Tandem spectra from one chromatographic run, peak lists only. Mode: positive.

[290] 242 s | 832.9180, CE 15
m/z (Th) | height
183.1120 | 32
186.0886 | 34
223.1081 | 28
270.1064 | 37
287.1361 | 39
398.1628 | 36
497.2347 | 23
610.3252 | 21
628.3203 | 40
628.3342 | 79
629.3336 | 36
717.8394 | 24
741.4040 | 28
767.3678 | 50
767.8746 | 62
768.3758 | 24
829.2290 | 33
832.9180 | 100

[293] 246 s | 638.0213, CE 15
m/z (Th) | height
110.0731 | 73
116.0728 | 60
136.0730 | 55
156.0999 | 46
242.0744 | 49
405.0488 | 89
416.7616 | 51
439.4929 | 49
456.2930 | 59
550.3806 | 78
568.6530 | 66
576.5109 | 54
594.8621 | 100
596.2490 | 83
613.3705 | 53
621.4405 | 53
628.6312 | 59
634.6823 | 79

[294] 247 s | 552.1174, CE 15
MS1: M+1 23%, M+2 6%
m/z (Th) | height
120.0815 | 100
129.1034 | 44
136.0750 | 50
156.1159 | 38
161.0606 | 37
198.0836 | 35
235.1045 | 61
238.9964 | 47
239.1230 | 46
281.0628 | 36
281.1537 | 37
310.0997 | 41
365.0637 | 57
375.0919 | 39
375.2465 | 46
376.0893 | 99
502.3324 | 67
524.9377 | 53

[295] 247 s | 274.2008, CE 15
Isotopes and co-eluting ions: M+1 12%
m/z (Th) | height
126.0457 | 6
127.0389 | 3
152.0492 | 3
153.0585 | 16
170.0602 | 7
179.0133 | 3
180.0443 | 8
181.0516 | 10
189.0091 | 3
198.0554 | 6
204.0213 | 5
209.0469 | 100
210.0498 | 11
210.0545 | 4
216.0197 | 5
226.0494 | 11
232.0164 | 3
244.0154 | 20

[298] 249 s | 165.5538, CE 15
m/z (Th) | height
101.0383 | 4
111.0405 | 5
112.0174 | 3
115.0538 | 4
125.0378 | 12
125.0417 | 8
126.0461 | 45
127.0415 | 18
127.0537 | 4
129.0351 | 4
129.0505 | 5
135.0021 | 4
152.0507 | 23
153.0577 | 100
154.0596 | 12
155.0482 | 7
162.0352 | 4
163.0130 | 4

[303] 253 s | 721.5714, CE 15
m/z (Th) | height
120.0801 | 68
129.1018 | 33
141.1032 | 21
155.0801 | 27
226.1194 | 40
320.1489 | 16
387.1977 | 23
387.6941 | 18
657.7871 | 19
692.5487 | 30
696.5637 | 21
706.8076 | 20
708.8116 | 20
714.3323 | 20
714.5694 | 40
717.3204 | 81
717.5729 | 19
721.5716 | 100

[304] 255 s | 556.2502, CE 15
m/z (Th) | height
120.0826 | 82
129.1023 | 56
137.0294 | 66
150.0124 | 68
210.9216 | 62
249.0138 | 69
355.1506 | 65
361.1422 | 65
379.2456 | 58
383.1832 | 58
459.4358 | 66
476.1923 | 62
478.7065 | 84
479.8717 | 68
487.1969 | 75
523.2806 | 58
543.5676 | 100
551.2047 | 71

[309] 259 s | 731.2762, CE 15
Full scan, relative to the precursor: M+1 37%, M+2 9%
m/z (Th) | height
191.0737 | 23
209.0841 | 25
237.0801 | 7
269.1056 | 7
279.0896 | 6
281.1051 | 17
297.0999 | 34
298.1042 | 6
325.0935 | 11
325.0991 | 7
349.0954 | 10
385.1158 | 99
386.1199 | 21
555.2462 | 36
556.2537 | 6
561.1483 | 6
713.2725 | 6
731.2763 | 100

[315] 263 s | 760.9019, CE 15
m/z (Th) | height
157.0626 | 8
249.1019 | 11
279.1712 | 13
396.9540 | 8
443.3564 | 7
499.3078 | 10
527.2516 | 10
528.7675 | 7
573.8017 | 8
589.8406 | 8
605.0064 | 8
670.3531 | 7
670.3632 | 20
670.8630 | 15
671.3813 | 8
752.3370 | 12
754.8445 | 7
760.9025 | 100

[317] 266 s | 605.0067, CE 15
m/z (Th) | height
129.1010 | 43
149.1741 | 18
297.1677 | 13
386.1740 | 18
386.1833 | 14
394.1709 | 17
423.8826 | 19
515.2095 | 27
516.2134 | 16
547.7830 | 17
548.2826 | 21
556.7770 | 24
556.7889 | 17
557.9230 | 15
566.6573 | 24
569.9848 | 23
600.0014 | 14
605.0098 | 100

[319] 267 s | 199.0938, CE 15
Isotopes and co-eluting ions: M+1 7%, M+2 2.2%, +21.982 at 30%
m/z (Th) | height
115.0521 | 81
115.0590 | 100
116.9759 | 46
119.0857 | 34
131.0514 | 68
132.9724 | 29
136.0495 | 46
141.0690 | 29
147.0091 | 26
153.0672 | 37
156.0941 | 49
158.9578 | 39
160.0540 | 27
165.9757 | 24
171.0414 | 28
188.0433 | 56

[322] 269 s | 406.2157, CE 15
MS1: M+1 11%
m/z (Th) | height
107.0872 | 3
169.1310 | 3
173.1082 | 4
177.9921 | 3
185.2403 | 3
213.1073 | 5
231.0995 | 4
233.1128 | 8
235.1050 | 3
236.9860 | 6
279.2406 | 3
287.0602 | 3
290.3602 | 3
317.1517 | 5
330.0978 | 9
347.2150 | 3
367.1689 | 3
406.2146 | 100

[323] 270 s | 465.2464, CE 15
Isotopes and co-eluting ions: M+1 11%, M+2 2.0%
m/z (Th) | height
127.0080 | 3
131.0845 | 3
177.1010 | 4
191.0722 | 4
233.1528 | 3
233.9987 | 3
246.1564 | 4
261.9536 | 3
273.1483 | 3
279.7188 | 3
289.1400 | 4
293.1705 | 7
303.0276 | 4
315.0984 | 3
372.6560 | 4
416.3630 | 4
439.2452 | 4
465.2444 | 100

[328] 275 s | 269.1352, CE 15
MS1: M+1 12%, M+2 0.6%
m/z (Th) | height
106.0729 | 46
115.0565 | 45
125.0154 | 52
127.0538 | 37
130.0627 | 67
142.0524 | 88
157.0595 | 37
158.8782 | 46
161.1360 | 48
165.0692 | 42
169.0720 | 58
174.1240 | 34
181.1175 | 54
195.0685 | 48
204.8272 | 75
209.0425 | 43
211.0049 | 100
224.1048 | 37

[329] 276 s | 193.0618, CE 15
m/z (Th) | height
105.0023 | 54
107.0479 | 71
109.9475 | 46
111.9264 | 43
113.9415 | 63
119.0491 | 43
128.0614 | 54
132.0792 | 51
135.0437 | 100
138.0683 | 48
163.1123 | 71
165.0721 | 77
175.0750 | 80
176.0335 | 51

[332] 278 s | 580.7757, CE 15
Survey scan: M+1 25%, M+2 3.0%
m/z (Th) | height
159.0905 | 44
170.0620 | 15
197.1040 | 18
212.0997 | 15
247.1084 | 100
247.1147 | 60
248.1160 | 22
249.1082 | 16
255.1087 | 29
284.0968 | 13
330.6677 | 15
338.1490 | 12
402.6671 | 12
437.7647 | 12
475.4344 | 19
489.6985 | 13
501.2394 | 40
572.2837 | 12

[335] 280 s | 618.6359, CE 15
m/z (Th) | height
132.0553 | 53
230.0354 | 46
257.1141 | 35
263.1348 | 48
299.0571 | 60
307.1144 | 38
370.1154 | 35
402.0000 | 36
442.6586 | 42
443.1790 | 45
454.9403 | 43
461.5532 | 39
472.7647 | 37
489.7312 | 45
493.1470 | 36
531.9460 | 37
537.2776 | 100
537.6108 | 51

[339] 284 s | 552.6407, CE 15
m/z (Th) | height
157.0955 | 61
181.0593 | 63
197.1018 | 57
223.0426 | 66
240.0991 | 55
254.0395 | 66
301.1259 | 78
314.1409 | 58
359.1469 | 66
362.0633 | 58
374.1154 | 81
377.0843 | 54
378.1672 | 60
412.2726 | 100
413.1449 | 64
413.6888 | 67
503.3451 | 61
510.2455 | 60

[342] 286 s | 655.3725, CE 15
m/z (Th) | height
129.1049 | 41
215.1357 | 83
215.1406 | 75
229.1627 | 48
240.1886 | 44
265.3036 | 39
275.9073 | 51
304.9665 | 58
333.1821 | 39
358.1751 | 39
371.8526 | 48
398.2082 | 44
420.8031 | 100
449.2507 | 41
469.2180 | 52
486.7834 | 41
487.5518 | 56
655.3740 | 73

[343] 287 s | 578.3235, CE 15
m/z (Th) | height
120.0811 | 82
129.1023 | 100
156.0410 | 64
177.1007 | 57
184.1068 | 84
201.0859 | 70
214.1245 | 74
236.0161 | 58
284.8940 | 64
403.1254 | 89
406.0911 | 56
410.2405 | 65
456.2741 | 55
472.1389 | 61
524.7151 | 65
530.7730 | 69
556.9716 | 84
572.6356 | 76

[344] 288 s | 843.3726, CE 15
m/z (Th) | height
136.0789 | 69
515.5616 | 53
541.3210 | 43
573.4491 | 52
590.7862 | 44
601.7820 | 46
709.5873 | 71
740.5986 | 50
774.0787 | 51
802.5941 | 49
814.3735 | 52
818.6115 | 70
827.8925 | 100
834.3566 | 46
839.1229 | 82
839.8772 | 46
843.3655 | 83
843.3834 | 47

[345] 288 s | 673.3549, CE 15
m/z (Th) | height
120.0807 | 100
229.1596 | 46
263.1685 | 42
379.1719 | 41
382.1664 | 38
448.2701 | 43
459.2215 | 56
469.8414 | 42
486.7471 | 42
537.4648 | 79
544.2867 | 54
578.2848 | 46
584.2328 | 39
625.3221 | 76
640.9064 | 40
652.4888 | 57
665.8906 | 40
666.2963 | 63

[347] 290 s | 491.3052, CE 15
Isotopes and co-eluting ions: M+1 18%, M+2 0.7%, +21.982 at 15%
m/z (Th) | height
112.0867 | 23
155.0820 | 11
157.1079 | 16
183.1497 | 23
211.1434 | 13
225.1705 | 100
226.1700 | 11
242.1987 | 16
253.1628 | 25
270.1892 | 8
284.1239 | 14
355.2809 | 21
366.2472 | 16
383.2750 | 32
451.3362 | 13
468.3642 | 46
469.3640 | 12
479.3361 | 8

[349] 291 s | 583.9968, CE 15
m/z (Th) | height
129.0997 | 38
154.0972 | 31
166.0457 | 36
166.0505 | 34
167.0807 | 35
184.1066 | 54
189.1214 | 32
212.1029 | 100
214.1212 | 68
297.1519 | 67
307.1742 | 54
325.1493 | 34
325.1866 | 92
438.2324 | 52
453.2491 | 30
480.2926 | 32
482.2709 | 38
526.2943 | 50

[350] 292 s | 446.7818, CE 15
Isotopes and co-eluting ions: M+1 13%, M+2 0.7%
m/z (Th) | height
112.0891 | 85
114.0273 | 39
115.0901 | 57
132.1024 | 50
135.0451 | 42
138.0221 | 48
183.1148 | 37
185.1259 | 69
188.9946 | 55
192.1516 | 42
195.1147 | 57
211.1443 | 65
225.1672 | 95
228.1747 | 39
261.0621 | 42
273.1493 | 100
292.9430 | 45
407.1260 | 83

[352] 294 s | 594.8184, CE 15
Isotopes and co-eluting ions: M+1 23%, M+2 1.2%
m/z (Th) | height
120.0465 | 49
166.0498 | 100
183.0742 | 45
339.1638 | 30
463.2615 | 38
479.1129 | 30
500.7559 | 52
515.2589 | 63
518.2690 | 28
520.2797 | 54
532.2911 | 36
536.2820 | 39
548.2717 | 31
560.2812 | 30
586.6417 | 32
586.8195 | 32
594.8105 | 60
594.8253 | 43

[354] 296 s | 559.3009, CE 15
m/z (Th) | height
136.0743 | 34
140.0815 | 15
160.0776 | 13
178.0896 | 23
186.0874 | 11
213.0885 | 18
223.1084 | 100
251.1032 | 33
287.1345 | 15
296.1671 | 21
297.1548 | 21
380.1426 | 15
398.1669 | 19
432.2169 | 17
492.2552 | 11
501.2685 | 13
550.2939 | 52
550.7971 | 35

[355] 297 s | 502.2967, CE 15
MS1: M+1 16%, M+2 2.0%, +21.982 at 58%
m/z (Th) | height
111.0731 | 54
201.0018 | 82
275.1546 | 54
279.0892 | 60
292.0968 | 74
325.0724 | 60
325.1345 | 63
326.0715 | 53
330.1005 | 97
358.4190 | 56
363.1286 | 59
364.0572 | 76
395.6891 | 53
407.7889 | 69
409.2514 | 57
423.2143 | 100
439.2206 | 57
451.2236 | 69

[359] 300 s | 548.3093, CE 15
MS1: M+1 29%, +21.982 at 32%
m/z (Th) | height
168.0772 | 59
169.0636 | 27
207.0668 | 50
212.1016 | 74
225.9882 | 36
226.0826 | 49
238.1579 | 31
249.1135 | 35
271.0346 | 27
296.1724 | 38
297.1546 | 61
324.1663 | 85
373.2241 | 44
385.1737 | 37
411.2377 | 29
437.2521 | 100
453.2483 | 51
489.2002 | 30

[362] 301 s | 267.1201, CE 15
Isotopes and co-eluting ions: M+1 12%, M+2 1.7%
m/z (Th) | height
104.1172 | 19
109.0375 | 15
130.0441 | 31
132.9702 | 18
139.9187 | 17
148.0229 | 19
150.9494 | 22
153.0708 | 16
154.0802 | 20
163.0661 | 28
179.0389 | 16
179.0857 | 33
190.1687 | 17
205.1128 | 20
207.1178 | 18
223.0652 | 21
260.1810 | 17
267.1214 | 100

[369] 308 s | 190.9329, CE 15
m/z (Th) | height
107.0476 | 100
115.0548 | 43
116.0021 | 35
117.0710 | 92
118.0778 | 37
119.0883 | 33
123.0428 | 27
133.0285 | 53
134.8922 | 59
147.1194 | 27
153.0733 | 31
155.0158 | 29
165.2035 | 31
173.1340 | 37
182.8455 | 37

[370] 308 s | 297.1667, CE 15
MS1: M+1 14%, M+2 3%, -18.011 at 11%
m/z (Th) | height
105.0669 | 44
110.0715 | 51
116.9609 | 44
121.0761 | 56
122.9727 | 46
126.0560 | 41
130.9778 | 41
133.9804 | 63
139.9857 | 42
148.0313 | 58
155.0897 | 68
161.0414 | 44
194.9761 | 42
196.9014 | 58
222.1052 | 100
243.0989 | 44
253.1086 | 90
256.9377 | 47

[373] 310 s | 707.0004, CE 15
m/z (Th) | height
120.0820 | 62
136.0732 | 31
160.1311 | 46
186.1255 | 30
255.1165 | 33
479.9471 | 56
501.3841 | 43
520.8319 | 30
533.0100 | 34
543.9703 | 31
553.3367 | 100
555.0114 | 31
581.3307 | 100
582.7701 | 36
588.7792 | 39
595.2414 | 34
625.7955 | 32
664.5940 | 31

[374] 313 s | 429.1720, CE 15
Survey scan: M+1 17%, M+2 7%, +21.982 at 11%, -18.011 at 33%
m/z (Th) | height
125.0222 | 15
138.1383 | 16
158.9648 | 20
185.1755 | 17
187.1084 | 12
206.0239 | 11
211.1245 | 12
253.1403 | 100
253.1552 | 13
254.0721 | 15
255.1014 | 12
255.1297 | 18
257.1612 | 12
286.7859 | 12
304.7988 | 15
355.0879 | 16
356.3294 | 17
373.7098 | 14

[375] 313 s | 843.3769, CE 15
m/z (Th) | height
107.9698 | 30
246.0943 | 33
303.1223 | 36
308.1351 | 32
366.9867 | 28
488.7893 | 31
493.1670 | 52
493.6682 | 30
520.1224 | 39
578.2377 | 28
621.4225 | 33
656.1885 | 30
662.4894 | 29
668.0986 | 42
683.6639 | 57
684.1796 | 27
741.8419 | 100
839.2363 | 52

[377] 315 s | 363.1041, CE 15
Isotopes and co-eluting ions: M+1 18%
m/z (Th) | height
114.0572 | 47
147.8891 | 67
190.8971 | 100
199.0238 | 54
200.0254 | 51
221.7789 | 44
245.1067 | 47
251.8061 | 56
254.8153 | 46
287.0986 | 46
299.6948 | 46
304.3647 | 52
313.2297 | 51
340.1838 | 51
342.1078 | 51
346.0827 | 57
363.0992 | 45
363.1093 | 60

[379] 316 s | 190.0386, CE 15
m/z (Th) | height
102.0486 | 33
103.0067 | 35
103.0527 | 51
107.0474 | 51
107.0515 | 84
115.0560 | 33
126.0488 | 35
127.0549 | 77
130.0240 | 58
133.0992 | 100
135.0432 | 46
138.0504 | 33
138.9568 | 81
140.0477 | 28
147.0836 | 37
149.0531 | 30
156.0689 | 33
163.0455 | 37

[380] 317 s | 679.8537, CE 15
m/z (Th) | height
232.1057 | 58
305.9924 | 71
315.1594 | 55
384.0510 | 80
410.2332 | 58
423.2160 | 75
434.1877 | 66
437.2817 | 83
441.0963 | 91
465.9838 | 94
495.1094 | 57
524.2074 | 57
528.7623 | 69
542.9778 | 58
557.7737 | 55
568.8293 | 74
581.3026 | 62
600.3764 | 100

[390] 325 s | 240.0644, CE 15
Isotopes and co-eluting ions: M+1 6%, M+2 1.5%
m/z (Th) | height
111.9594 | 36
127.9427 | 54
129.9828 | 36
131.0194 | 36
131.9490 | 87
132.9057 | 51
142.8824 | 30
145.0306 | 42
154.0067 | 47
156.9582 | 68
158.8986 | 30
163.0719 | 30
170.0598 | 100
173.0252 | 43
178.0747 | 68
190.9557 | 32
225.0472 | 72

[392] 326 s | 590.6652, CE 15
m/z (Th) | height
112.0882 | 27
129.1024 | 22
136.0764 | 78
173.1862 | 27
180.0980 | 29
226.1248 | 28
242.8752 | 25
246.1170 | 21
287.0666 | 25
292.1161 | 100
381.2611 | 26
478.0639 | 24
484.3877 | 21
501.7154 | 25
530.2443 | 30
530.7561 | 22
571.0760 | 37
590.6577 | 31

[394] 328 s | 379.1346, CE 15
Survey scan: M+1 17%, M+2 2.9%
m/z (Th) | height
101.1075 | 14
136.0368 | 9
172.0696 | 15
174.9694 | 10
177.0005 | 10
195.9794 | 9
216.0721 | 21
216.0797 | 17
216.9969 | 11
217.0757 | 11
235.0673 | 10
248.9979 | 10
250.9555 | 18
263.1262 | 10
321.9911 | 21
339.1528 | 10
348.1197 | 11
379.1393 | 100

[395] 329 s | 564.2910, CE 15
m/z (Th) | height
150.0662 | 55
160.0038 | 49
162.0924 | 77
173.1294 | 63
194.0950 | 91
207.1085 | 69
245.1122 | 75
289.0572 | 91
291.1935 | 77
308.0378 | 67
409.2155 | 56
432.7494 | 64
459.2169 | 67
487.7051 | 60
497.3963 | 55
527.7764 | 56
548.2809 | 64
564.2911 | 100

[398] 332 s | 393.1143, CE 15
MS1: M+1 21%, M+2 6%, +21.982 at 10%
m/z (Th) | height
103.0559 | 80
160.0826 | 55
166.0763 | 48
169.0755 | 100
204.8346 | 70
217.0782 | 80
217.0858 | 89
233.1670 | 55
237.1686 | 48
245.0655 | 50
247.1089 | 55
249.9357 | 83
262.1194 | 80
262.9501 | 53
289.2367 | 59
323.7069 | 59
334.3739 | 86
335.2344 | 50

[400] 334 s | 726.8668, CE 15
m/z (Th) | height
110.0700 | 34
136.0733 | 47
173.1281 | 96
235.1451 | 30
267.1126 | 26
355.1554 | 25
369.2556 | 26
475.0245 | 29
559.6332 | 27
561.8152 | 100
581.6777 | 32
606.2033 | 32
627.3187 | 29
687.0757 | 30
695.8757 | 25
705.6050 | 32
720.6369 | 29
724.3762 | 42

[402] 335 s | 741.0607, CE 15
m/z (Th) | height
127.0870 | 28
187.1082 | 100
565.6322 | 27
565.9695 | 21
603.6403 | 32
603.9727 | 55
603.9855 | 17
604.3024 | 31
604.9635 | 20
641.3293 | 29
641.6770 | 36
673.6957 | 23
679.0280 | 40
679.3365 | 18
679.3553 | 57
679.6989 | 44
738.9068 | 36
741.0548 | 30

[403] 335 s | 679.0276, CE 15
m/z (Th) | height
103.0603 | 38
233.1676 | 74
252.9663 | 40
307.0540 | 40
333.0372 | 63
542.7542 | 71
557.2263 | 44
566.2341 | 61
569.3404 | 39
590.4921 | 38
603.6312 | 100
603.9710 | 79
604.3184 | 50
632.6733 | 60
642.0074 | 67
645.0905 | 60
675.1771 | 79
677.1757 | 72

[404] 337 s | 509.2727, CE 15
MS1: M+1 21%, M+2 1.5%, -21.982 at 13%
m/z (Th) | height
112.0869 | 2
120.0801 | 2
161.1199 | 3
171.0126 | 2
183.1508 | 2
187.1483 | 2
224.1805 | 2
238.1171 | 2
239.0615 | 2
250.0860 | 2
333.1290 | 2
353.2612 | 2
372.1646 | 2
415.4299 | 2
450.1197 | 2
453.2219 | 2
463.2334 | 2
509.2728 | 100

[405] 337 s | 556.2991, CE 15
m/z (Th) | height
110.0759 | 15
129.1028 | 14
187.1068 | 45
188.1090 | 15
221.0390 | 16
268.1305 | 19
285.1318 | 17
347.3879 | 17
383.1830 | 100
389.1257 | 15
397.1879 | 25
464.0389 | 15
465.9349 | 15
502.9457 | 22
507.5898 | 19
508.2796 | 22
541.2922 | 30
546.2913 | 21

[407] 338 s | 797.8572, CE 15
m/z (Th) | height
103.0558 | 14
120.0810 | 100
121.0843 | 10
129.1008 | 10
162.0914 | 18
183.1480 | 10
207.1134 | 12
244.1323 | 10
341.1464 | 17
464.1828 | 12
727.0771 | 13
745.5768 | 11
788.4130 | 14
792.8587 | 10
793.3588 | 13
793.6080 | 14
794.0936 | 11
797.8609 | 79

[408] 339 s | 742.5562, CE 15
m/z (Th) | height
422.2255 | 8
661.7101 | 7
701.3132 | 9
720.3615 | 7
722.5419 | 12
722.7282 | 10
722.7471 | 31
722.9451 | 20
723.1399 | 23
723.1558 | 7
723.3389 | 18
723.5348 | 14
723.7452 | 15
731.2066 | 9
736.5436 | 8
736.9477 | 7
739.5575 | 7
742.5599 | 100

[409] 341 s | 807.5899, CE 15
m/z (Th) | height
110.0700 | 53
136.0785 | 79
174.1385 | 57
184.1486 | 58
229.1525 | 56
235.1138 | 56
390.1525 | 54
437.2450 | 74
469.2361 | 53
553.0710 | 63
577.7846 | 100
596.9397 | 53
690.3789 | 78
705.0876 | 52
709.8243 | 52
730.4822 | 67
751.3505 | 59
770.0115 | 53

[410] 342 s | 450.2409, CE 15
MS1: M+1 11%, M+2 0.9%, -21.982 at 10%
m/z (Th) | height
115.0528 | 3
120.0796 | 4
123.0441 | 9
127.0543 | 3
136.0773 | 5
136.1134 | 3
138.0897 | 15
154.1208 | 4
227.1031 | 3
274.1420 | 4
275.1646 | 3
276.1570 | 100
276.1624 | 43
277.1412 | 7
277.1622 | 16
277.1704 | 3
386.1911 | 2
430.0621 | 4

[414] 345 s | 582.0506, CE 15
m/z (Th) | height
110.0760 | 69
120.0813 | 86
129.1003 | 87
129.1053 | 76
130.0650 | 68
136.0721 | 96
153.0668 | 63
155.1169 | 66
173.1307 | 76
182.1279 | 71
198.0430 | 92
282.1694 | 65
447.8548 | 77
544.0505 | 64
544.4790 | 100
555.1005 | 87
558.0984 | 65
564.2292 | 68

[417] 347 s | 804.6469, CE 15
m/z (Th) | height
110.0706 | 39
129.1005 | 21
136.0764 | 100
193.0995 | 21
235.1178 | 53
235.1225 | 41
350.1821 | 24
437.2472 | 66
621.3713 | 29
661.7500 | 23
672.3459 | 26
673.3651 | 25
699.5380 | 21
739.8759 | 26
769.5621 | 37
772.4198 | 28
795.1710 | 20
800.1332 | 28

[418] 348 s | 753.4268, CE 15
m/z (Th) | height
129.1004 | 9
129.1037 | 20
136.0749 | 11
159.0921 | 14
347.2418 | 17
640.0163 | 11
669.3374 | 13
700.3854 | 14
704.4456 | 13
721.9926 | 17
724.1477 | 15
726.5549 | 11
738.6665 | 10
742.8549 | 11
748.0941 | 11
749.0500 | 11
751.5916 | 14
753.4230 | 100

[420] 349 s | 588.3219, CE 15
m/z (Th) | height
120.0801 | 71
126.0578 | 58
129.0642 | 53
129.1043 | 100
136.0755 | 72
174.1350 | 63
201.1228 | 59
212.1035 | 63
284.1230 | 52
285.7662 | 59
328.1735 | 52
337.1196 | 52
460.2523 | 51
475.2537 | 51
489.2367 | 48
519.4797 | 55
584.2886 | 53
584.6590 | 92

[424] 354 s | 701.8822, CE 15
m/z (Th) | height
120.0805 | 100
129.1018 | 32
136.0743 | 22
139.0525 | 18
159.0908 | 23
473.4713 | 17
580.2454 | 19
614.8792 | 16
615.1625 | 17
625.3005 | 22
632.3417 | 21
667.3041 | 21
674.1406 | 16
684.9795 | 19
686.3708 | 33
695.6302 | 22
698.5004 | 23
700.2451 | 16

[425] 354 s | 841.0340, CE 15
m/z (Th) | height
120.0805 | 24
136.0751 | 49
544.6905 | 24
602.7081 | 23
616.0632 | 34
703.6994 | 32
729.6862 | 26
738.7013 | 24
750.6797 | 24
750.7468 | 30
761.2243 | 25
767.5809 | 39
795.3929 | 27
808.7836 | 24
815.9637 | 29
822.1420 | 27
839.0482 | 35
841.0366 | 100

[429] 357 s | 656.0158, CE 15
m/z (Th) | height
120.0808 | 100
129.1022 | 33
130.0497 | 25
130.0634 | 37
136.0760 | 79
279.0835 | 35
302.1033 | 27
313.9120 | 35
358.1453 | 23
528.7706 | 23
593.6271 | 23
596.0663 | 30
617.5775 | 25
633.3448 | 25
643.3591 | 34
649.1399 | 36
652.3658 | 26
653.3434 | 36

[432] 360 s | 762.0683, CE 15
m/z (Th) | height
103.0539 | 9
120.0810 | 100
129.1023 | 43
139.0867 | 14
159.0914 | 17
166.0862 | 15
196.1078 | 8
226.1192 | 13
240.1356 | 10
502.7742 | 10
696.8588 | 8
713.3708 | 12
713.5844 | 11
713.7664 | 9
726.3784 | 12
727.5640 | 9
759.2375 | 17
759.3972 | 11

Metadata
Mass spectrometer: Waters SYNAPT G2-S
